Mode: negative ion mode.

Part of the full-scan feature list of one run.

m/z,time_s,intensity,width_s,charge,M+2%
125.930,499,1.9e1,5,-,-
104.931,500,6.0e0,5,-,-
110.952,500,5.1e0,5,-,-
103.918,500,1.4e1,5,-,-
134.991,500,1.2e1,4,-,-
178.986,501,1.6e1,8,-,-
425.100,501,1.2e1,5,-,-
227.798,501,4.1e0,3,-,-
114.939,501,1.7e1,11,-,-
113.926,502,5.1e0,4,-,-
127.879,503,7.1e0,5,-,-
378.791,503,6.1e0,7,-,-
379.796,503,6.1e0,3,-,-
174.878,504,1.5e1,8,-,-
218.876,504,1.4e1,7,-,-
425.110,504,6.1e0,4,-,-
102.952,505,3.4e1,26,-,-
135.902,505,9.1e0,5,-,-
103.924,506,1.5e1,7,-,-
183.018,506,1.5e1,4,-,-
352.851,506,1.1e1,5,-,-
187.857,507,1.2e1,3,-,-
206.982,508,3.1e1,5,-,-
135.908,508,8.1e0,9,-,-
206.977,509,3.2e1,31,-,-
162.986,509,2.1e1,20,-,-
103.921,509,1.4e1,5,-,-
217.868,509,1.0e1,4,-,-
379.788,509,8.1e0,5,-,-
123.905,510,5.1e0,7,-,-
145.932,511,1.9e1,5,-,-
122.903,512,6.1e0,6,-,-
378.801,512,5.5e0,3,-,-
165.903,512,5.1e0,5,-,-
101.942,512,1.4e1,12,-,-
183.011,512,1.1e1,6,-,-
134.904,512,1.1e1,5,-,-
113.930,512,5.1e0,5,-,-
178.979,513,1.0e1,4,-,-
272.800,513,7.1e0,5,-,-
110.947,513,5.1e0,5,-,-
162.984,514,1.8e1,8,-,-
101.946,514,1.4e1,5,-,-
134.990,516,1.3e1,5,-,-
174.881,517,1.7e1,8,-,-
114.941,517,1.6e1,6,-,-
235.936,517,5.1e0,6,-,-
145.935,518,2.2e1,18,-,-
134.898,518,1.3e1,5,-,-
144.929,518,2.7e1,9,-,-
225.907,518,7.1e0,5,-,-
172.871,519,9.1e0,5,-,-
127.876,519,6.1e0,4,-,-
178.981,521,1.0e1,7,-,-
469.785,521,8.1e0,3,-,-
127.941,521,1.0e1,4,-,-
144.926,522,2.6e1,4,-,-
118.948,522,6.1e0,4,-,-
318.972,522,5.1e0,4,-,-
187.855,522,8.1e0,6,-,-
151.924,523,7.7e0,3,-,-
118.928,523,1.4e1,13,-,-
171.934,523,7.1e0,4,-,-
183.023,524,1.3e1,2,-,-
235.932,524,6.1e0,6,-,-
173.877,524,1.9e1,7,-,-
469.776,524,6.1e0,6,-,-
144.929,525,3.2e1,7,-,-
112.985,525,8.1e0,4,-,-
125.882,528,9.1e0,5,-,-
114.940,529,1.6e1,14,-,-
162.993,529,1.4e1,7,-,-
134.899,529,1.3e1,7,-,-
162.987,530,1.7e1,5,-,-
171.933,530,9.6e0,3,-,-
225.893,530,4.1e0,5,-,-
146.941,531,2.2e1,23,-,-
103.922,531,1.5e1,5,-,-
118.934,531,1.1e1,6,-,-
125.933,532,2.7e1,19,-,-
178.983,532,1.1e1,6,-,-
206.978,533,2.9e1,7,-,-
103.925,533,1.9e1,7,-,-
134.993,533,1.3e1,8,-,-
173.933,533,5.1e0,5,-,-
146.945,534,2.2e1,8,-,-
143.993,534,5.1e0,6,-,-
145.937,534,2.3e1,4,-,-
118.939,535,2.1e1,4,-,-
172.877,535,1.0e1,6,-,-
144.926,535,3.8e1,6,-,-
272.796,535,9.1e0,6,-,-
183.017,536,1.0e1,3,-,-
162.984,537,1.3e1,9,-,-
178.987,537,1.1e1,7,-,-
647.023,538,3.6e1,8,1,-
125.934,538,2.2e1,9,-,-
511.088,538,2.2e1,3,-,-
676.039,539,1.9e1,4,-,-
511.101,540,2.9e1,8,-,-
